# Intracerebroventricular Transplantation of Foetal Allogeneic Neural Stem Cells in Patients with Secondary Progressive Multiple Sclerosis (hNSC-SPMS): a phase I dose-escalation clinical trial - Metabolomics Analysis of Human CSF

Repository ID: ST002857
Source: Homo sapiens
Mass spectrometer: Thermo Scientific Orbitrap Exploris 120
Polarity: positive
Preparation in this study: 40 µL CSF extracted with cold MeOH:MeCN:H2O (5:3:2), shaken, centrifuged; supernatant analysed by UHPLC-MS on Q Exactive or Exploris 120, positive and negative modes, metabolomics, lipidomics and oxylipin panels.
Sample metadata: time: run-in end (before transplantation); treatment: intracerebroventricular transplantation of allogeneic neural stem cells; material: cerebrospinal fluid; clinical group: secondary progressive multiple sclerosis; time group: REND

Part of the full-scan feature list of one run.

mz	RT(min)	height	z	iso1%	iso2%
185.128	1.77	4.2e6	1	9	1
207.110	1.77	2.6e6	1	9	-
121.966	1.77	9.8e5	-	-	-
205.097	1.78	8.8e6	1	12	-
188.071	1.78	7.0e6	1	13	-
74.096	1.79	2.2e6	1	3	-
95.061	1.79	2.5e6	1	4	-
246.170	1.80	1.2e6	-	-	-
158.118	1.80	1.6e6	-	-	-
180.099	1.80	1.1e6	-	-	-
130.159	1.81	3.4e6	1	8	-
891.647	1.81	9.2e5	-	-	-
955.335	1.81	8.5e5	-	-	-
955.122	1.81	8.0e5	-	-	-
891.514	1.81	7.8e5	-	-	-
245.045	1.82	1.7e6	-	-	-
223.064	1.82	1.2e6	-	-	-
241.204	1.83	2.0e6	-	-	-
195.088	1.83	2.5e6	-	-	-
202.047	1.84	8.2e5	-	-	-
98.512	1.85	2.0e7	-	-	-
403.233	1.85	5.6e6	-	-	-
97.515	1.85	1.3e6	-	-	-
180.102	1.85	1.2e6	-	-	-
146.060	1.86	9.4e5	-	-	-
131.974	1.87	8.4e5	-	-	-
113.964	1.88	4.4e6	1	3	-
171.099	1.88	3.0e6	-	-	-
99.512	1.89	1.3e6	-	-	-
89.507	1.90	1.1e7	-	-	-
110.020	1.90	2.0e7	-	-	-
154.990	1.91	4.3e6	1	2	-
118.528	1.91	9.5e5	-	-	-
109.023	1.92	1.4e6	-	-	-
389.163	1.93	9.8e5	1	22	-
111.020	1.93	4.2e6	-	-	-
112.018	1.93	1.7e6	-	-	-
99.512	1.93	1.2e6	-	-	-
167.055	1.94	8.2e6	1	4	7
182.985	1.94	7.5e6	1	6	8
149.045	1.94	6.4e6	1	4	6
190.071	1.94	4.0e6	1	6	8
168.055	1.94	8.2e5	-	-	-
110.522	1.95	1.8e6	-	-	-
185.115	1.96	5.4e6	1	8	-
163.133	1.96	1.0e6	1	8	-
425.215	1.97	2.0e6	-	-	-
144.982	1.98	1.6e7	-	-	-
114.073	1.98	1.4e7	1	4	4
146.980	1.98	8.3e6	1	5	-
274.274	1.98	4.7e6	1	16	-
405.285	2.00	8.8e5	1	21	-
427.267	2.01	7.4e6	1	23	4
387.274	2.01	1.0e6	1	20	-
300.290	2.01	9.8e5	-	-	-
407.756	2.03	9.5e5	2	46	-
227.164	2.06	1.1e6	-	-	-
295.227	2.06	2.0e6	1	17	-
353.230	2.07	4.3e6	1	19	-
331.248	2.07	3.9e6	1	19	2
299.110	2.07	2.2e6	1	12	-
313.237	2.07	9.0e5	1	18	-
427.267	2.07	4.7e6	1	23	3
405.285	2.07	9.8e5	1	20	-
213.146	2.11	1.2e6	1	9	-
223.064	2.12	7.3e7	1	3	10
224.064	2.12	1.3e7	1	5	5
760.586	2.12	7.9e6	1	46	11
782.568	2.12	7.6e6	1	48	12
182.985	2.12	6.1e6	1	5	8
226.951	2.12	5.9e6	1	3	-
90.977	2.12	5.7e6	-	-	-
808.583	2.12	4.4e6	1	51	-
141.959	2.12	2.4e6	1	3	-
158.964	2.12	2.3e6	-	-	-
810.602	2.12	1.8e6	1	53	-
832.583	2.12	1.4e6	1	48	-
248.059	2.12	1.4e6	-	-	-
850.555	2.12	1.4e6	1	42	11
445.120	2.12	1.4e6	1	29	16
264.090	2.12	1.2e6	-	-	-
135.003	2.12	1.1e6	-	-	-
207.032	2.12	7.8e5	-	-	-
786.601	2.13	4.6e6	1	47	14
353.230	2.14	5.4e6	1	19	-
331.248	2.14	3.0e6	1	19	-
279.093	2.14	1.2e6	-	-	-
295.227	2.14	1.1e6	1	20	-
313.237	2.14	7.9e5	-	-	-
154.990	2.14	1.1e6	-	-	-
437.194	2.15	1.9e6	-	-	-
415.212	2.15	1.1e6	-	-	-
299.104	2.15	8.5e5	-	-	-
110.020	2.17	6.1e6	-	-	-
98.512	2.17	3.0e6	-	-	-
89.507	2.17	2.2e6	-	-	-
111.117	2.17	8.9e5	-	-	-
158.154	2.18	2.9e6	1	9	-
460.270	2.19	5.6e6	1	30	4
458.254	2.19	3.2e6	1	27	-
119.085	2.19	1.7e6	-	-	-
453.168	2.19	1.3e6	1	25	10
488.301	2.19	1.0e6	1	31	-
415.212	2.19	1.1e8	1	27	4
437.193	2.19	7.6e7	1	27	4
432.238	2.19	4.9e7	1	26	4
851.398	2.19	2.5e7	1	54	16
846.443	2.19	1.2e7	1	52	17
531.275	2.19	7.8e6	1	35	-
281.138	2.19	2.9e6	1	18	-
413.073	2.19	2.2e6	1	26	18
397.201	2.19	1.7e6	1	23	-
442.171	2.19	1.5e6	2	65	-
255.582	2.19	1.4e6	2	29	-
119.084	2.19	1.3e6	-	-	-
295.118	2.19	1.2e6	-	-	-
299.149	2.19	1.0e6	1	16	-
235.069	2.19	9.7e5	2	28	-
356.069	2.19	8.3e5	1	14	-
505.181	2.19	8.2e5	1	26	-
135.081	2.19	7.8e5	-	-	-
113.071	2.21	1.0e6	-	-	-
116.053	2.21	9.8e5	-	-	-
355.070	2.21	3.5e6	-	-	-
373.081	2.21	1.1e6	-	-	-
188.092	2.22	8.9e5	1	7	-
223.064	2.27	4.9e6	1	6	9
297.082	2.27	4.3e6	1	3	15
782.568	2.27	4.0e6	1	46	11
182.985	2.27	2.6e6	1	5	11
808.583	2.27	2.5e6	1	51	-
90.977	2.27	1.6e6	-	-	-
337.075	2.27	1.3e6	-	-	-
141.959	2.27	9.4e5	-	-	-
111.020	2.28	8.7e5	-	-	-
563.090	2.29	9.9e5	1	36	22
447.099	2.30	2.9e6	1	33	20
465.110	2.30	1.3e6	1	32	19
429.089	2.30	1.1e6	1	31	20
487.092	2.30	6.0e6	1	39	22
482.137	2.31	1.3e6	1	33	21
688.162	2.32	1.1e6	1	56	40
693.117	2.32	8.3e5	1	62	41
633.151	2.32	9.0e5	1	53	35
628.195	2.32	7.9e5	1	51	34
487.092	2.34	3.3e6	1	37	22
447.099	2.34	1.9e6	1	32	23
429.089	2.34	9.1e5	1	28	18
419.183	2.35	2.4e6	1	26	-
414.228	2.35	1.2e6	1	26	-
267.172	2.37	8.3e5	1	13	-
395.277	2.38	1.4e6	1	22	-
397.293	2.39	1.2e6	1	25	-
371.101	2.40	6.7e6	1	24	17
226.951	2.40	4.0e6	1	3	1
782.568	2.40	3.1e6	1	47	12
808.583	2.40	2.2e6	1	52	-
479.081	2.40	1.4e6	1	27	20
417.345	2.40	1.1e6	1	24	-
411.094	2.40	2.9e7	1	36	19
389.112	2.40	5.3e6	1	27	17
297.082	2.40	3.1e6	-	-	-
167.055	2.40	8.0e5	-	-	-
395.277	2.41	5.8e6	1	22	2
113.071	2.41	9.8e5	-	-	-
124.087	2.41	9.3e5	-	-	-
421.233	2.42	1.6e6	1	21	-
703.215	2.43	7.2e7	-	-	-
705.212	2.43	2.3e7	-	-	-
355.070	2.43	2.2e6	-	-	-
562.111	2.43	1.6e6	1	55	-
776.158	2.43	8.8e5	-	-	-
667.177	2.43	2.2e7	1	61	40
445.120	2.43	7.6e6	1	30	21
429.089	2.43	2.6e6	1	34	-
651.146	2.43	2.2e6	1	55	38
729.151	2.43	1.8e6	-	-	-
685.187	2.43	1.4e6	1	69	-
463.131	2.43	1.0e6	1	33	22
224.063	2.43	8.9e5	-	-	-
81.045	2.44	5.8e6	-	-	-
223.064	2.44	5.4e6	1	7	10
113.071	2.44	3.4e6	-	-	-
124.087	2.44	2.1e6	-	-	-
519.139	2.44	1.0e6	1	38	23
707.169	2.45	2.3e8	1	66	52
702.214	2.45	1.1e8	-	-	-
704.213	2.45	5.4e7	-	-	-
706.210	2.45	8.0e6	-	-	-
730.246	2.45	2.1e6	1	67	40
775.157	2.45	1.3e6	-	-	-
730.152	2.45	1.2e6	1	64	28
561.111	2.46	4.2e6	1	44	24
395.277	2.47	5.9e6	1	21	-
103.955	2.53	8.0e5	-	-	-
144.982	2.54	3.4e7	1	5	49
123.964	2.54	9.2e5	1	3	-
90.977	2.54	2.2e6	-	-	-
121.966	2.54	1.5e6	-	-	-
429.089	2.58	2.3e6	1	25	20
